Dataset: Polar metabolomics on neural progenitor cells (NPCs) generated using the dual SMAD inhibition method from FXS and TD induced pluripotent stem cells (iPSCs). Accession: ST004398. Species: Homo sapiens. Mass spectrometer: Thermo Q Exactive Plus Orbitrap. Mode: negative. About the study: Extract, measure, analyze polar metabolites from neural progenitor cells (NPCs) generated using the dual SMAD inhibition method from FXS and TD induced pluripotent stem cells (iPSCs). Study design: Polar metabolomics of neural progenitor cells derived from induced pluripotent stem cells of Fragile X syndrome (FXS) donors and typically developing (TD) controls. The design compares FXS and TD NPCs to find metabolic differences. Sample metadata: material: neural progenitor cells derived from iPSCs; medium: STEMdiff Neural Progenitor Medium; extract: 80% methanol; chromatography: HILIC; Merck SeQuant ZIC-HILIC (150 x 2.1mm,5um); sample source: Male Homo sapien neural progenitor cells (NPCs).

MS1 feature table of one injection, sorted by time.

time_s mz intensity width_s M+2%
57 227.105 1.7e5 14 -
57 257.116 1.7e5 5 -
57 106.043 1.6e5 7 -
57 253.084 1.5e5 7 -
57 220.083 1.4e5 3 -
57 215.068 1.3e5 12 -
57 149.071 1.2e5 12 -
57 176.093 1.2e5 9 -
61 143.070 1.1e5 42 -
71 117.020 4.3e5 7 -
71 118.003 1.9e5 7 -
71 164.057 1.5e5 9 -
71 199.098 1.1e5 48 -
73 182.046 1.6e5 23 -
73 170.046 1.4e5 25 -
73 123.066 1.2e5 22 -
73 215.068 1.2e5 16 -
74 114.018 9.1e5 14 -
74 138.066 8.7e5 16 -
80 117.019 2.6e5 4 -
89 99.019 1.0e6 53 -
89 108.055 6.1e5 25 -
89 84.019 2.0e5 7 -
89 132.029 1.5e5 4 -
90 117.019 3.8e5 7 -
96 94.003 8.0e5 10 -
96 117.019 4.3e5 6 -
96 100.998 2.8e5 6 -
96 85.003 2.0e5 9 -
96 106.036 2.0e5 6 -
96 132.029 1.7e5 9 -
96 106.043 1.7e5 22 -
96 124.014 1.5e5 12 -
96 146.046 1.4e5 12 -
96 112.003 1.3e5 16 -
96 93.027 1.1e5 25 -
96 179.093 1.1e5 16 -
100 117.020 3.4e5 6 -
102 134.046 2.2e5 14 -
102 106.043 1.4e5 12 -
105 117.019 2.6e5 4 -
109 773.535 9.6e5 9 16
109 747.519 6.3e5 9 -
109 745.504 2.6e5 9 -
109 771.519 2.2e5 7 -
109 799.550 1.9e5 7 -
110 186.041 1.2e5 19 -
110 913.582 1.2e5 6 -
112 883.536 8.7e5 9 -
112 485.283 7.5e5 10 5
112 760.514 6.1e5 10 -
112 810.531 6.0e5 9 -
112 812.546 5.1e5 10 -
112 392.761 5.1e5 10 -
112 838.561 3.7e5 9 -
112 861.551 3.3e5 10 -
112 758.499 3.0e5 9 -
112 836.545 2.4e5 7 -
112 840.575 2.3e5 7 -
112 859.536 2.1e5 7 -
112 784.514 2.1e5 7 -
112 808.515 1.9e5 7 -
112 378.745 1.5e5 10 -
112 418.777 1.4e5 10 -
112 473.283 1.3e5 11 -
112 833.519 1.2e5 6 -
112 393.769 3.4e5 9 -
112 379.753 2.1e5 10 -
113 814.561 3.0e5 9 -
113 405.769 1.7e5 10 -
113 404.761 1.5e5 11 -
115 764.525 7.2e5 11 -
115 766.539 6.9e5 11 -
115 748.529 6.6e5 17 -
115 429.374 4.9e5 8 6
115 750.545 4.6e5 24 -
115 724.530 2.5e5 21 -
115 776.561 1.3e5 16 -
115 447.135 2.0e5 10 -
116 75.007 9.2e5 165 -
116 117.020 7.7e5 11 -
116 76.003 5.3e5 14 -
116 284.268 5.2e5 14 -
116 714.509 5.2e5 18 -
116 98.035 5.2e5 13 -
116 237.089 5.0e5 11 -
116 162.030 4.9e5 11 -
116 281.249 4.8e5 50 -
116 722.514 4.8e5 17 -
116 211.073 4.6e5 11 -
116 151.050 4.5e5 19 -
116 115.014 4.5e5 13 -
116 740.525 4.1e5 17 -
116 193.072 4.1e5 16 -
116 137.046 3.8e5 11 -
116 199.073 3.8e5 16 -
116 94.040 3.3e5 13 -
116 132.039 2.9e5 13 -
116 79.029 2.9e5 10 -
116 148.062 2.8e5 19 -
116 119.035 2.8e5 11 -
116 253.084 2.5e5 47 -
116 144.019 2.3e5 16 -
116 149.054 2.3e5 19 -
116 141.029 2.3e5 19 -
116 85.003 2.2e5 9 -
116 137.071 2.1e5 14 -
116 131.043 2.1e5 16 -
116 190.061 2.1e5 14 -
116 172.051 2.1e5 16 -
116 168.040 2.0e5 17 -
116 139.014 2.0e5 19 -
116 217.084 1.9e5 13 -
116 536.505 1.9e5 9 -
116 72.008 1.8e5 7 -
116 226.109 1.8e5 24 -
116 187.098 1.8e5 19 -
116 134.054 1.6e5 27 -
116 209.067 1.6e5 6 -
116 215.057 1.6e5 14 -
116 278.116 1.5e5 27 -
116 199.081 1.5e5 10 -
116 257.079 1.4e5 13 -
116 258.100 1.4e5 26 -
116 204.052 1.4e5 14 -
116 296.127 1.3e5 14 -
116 235.074 1.2e5 9 -
116 245.116 1.1e5 9 -
116 388.156 3.0e5 9 -
116 596.335 2.1e5 11 -
116 336.328 1.5e5 11 -
116 698.514 1.4e5 18 -
118 202.073 9.8e5 11 -
118 158.046 9.3e5 11 -
118 225.089 6.9e5 19 -
118 159.030 6.2e5 11 -
118 132.019 6.1e5 13 -
118 743.544 5.6e5 30 -
118 160.062 5.4e5 14 -
118 204.088 5.0e5 10 -
118 177.041 4.8e5 19 -
118 155.035 4.6e5 14 -
118 104.024 4.6e5 11 -
118 147.030 4.5e5 17 -
118 203.057 4.0e5 16 -
118 205.073 4.0e5 19 -
118 185.046 3.8e5 11 -
118 143.035 3.8e5 16 -
118 169.051 3.8e5 13 -
118 142.040 3.7e5 19 -
118 232.084 3.7e5 14 -
118 100.998 3.5e5 13 -
118 76.987 3.5e5 13 -
118 153.030 3.4e5 13 -
118 241.084 3.3e5 17 -
118 149.035 3.0e5 11 -
118 218.068 3.0e5 14 -
118 182.046 2.8e5 14 -
118 158.054 2.8e5 14 -
118 201.089 2.8e5 13 -
118 109.003 2.8e5 10 -
118 180.077 2.7e5 13 -
118 212.057 2.7e5 13 -
118 217.073 2.7e5 10 -
118 242.105 2.7e5 30 -
118 170.046 2.7e5 10 -
118 218.104 2.7e5 16 -
118 187.073 2.7e5 17 -
118 84.019 2.6e5 11 -
118 154.061 2.6e5 16 -
118 172.070 2.6e5 19 -
118 135.038 2.6e5 17 -
118 126.018 2.5e5 13 -
118 106.036 2.4e5 6 -
118 248.080 2.4e5 10 -
118 124.014 2.4e5 13 -
118 768.557 2.4e5 26 -
118 146.046 2.3e5 10 -
118 72.992 2.3e5 10 -
118 168.077 2.2e5 13 -
118 207.088 2.2e5 11 -
118 220.083 2.2e5 10 -
118 269.131 2.1e5 7 -
118 197.083 2.1e5 17 -
118 164.057 2.1e5 10 -
118 108.032 2.0e5 19 -
118 219.088 2.0e5 11 -
118 174.041 2.0e5 14 -
118 215.093 2.0e5 16 -
118 206.068 2.0e5 14 -
118 239.068 2.0e5 9 -
118 121.003 1.9e5 14 -
118 267.100 1.9e5 18 -
118 139.061 1.9e5 13 -
118 266.116 1.9e5 32 -
118 269.116 1.8e5 25 -
118 253.217 1.8e5 54 -
118 231.100 1.8e5 9 -
118 112.003 1.8e5 6 -
118 187.081 1.7e5 26 -
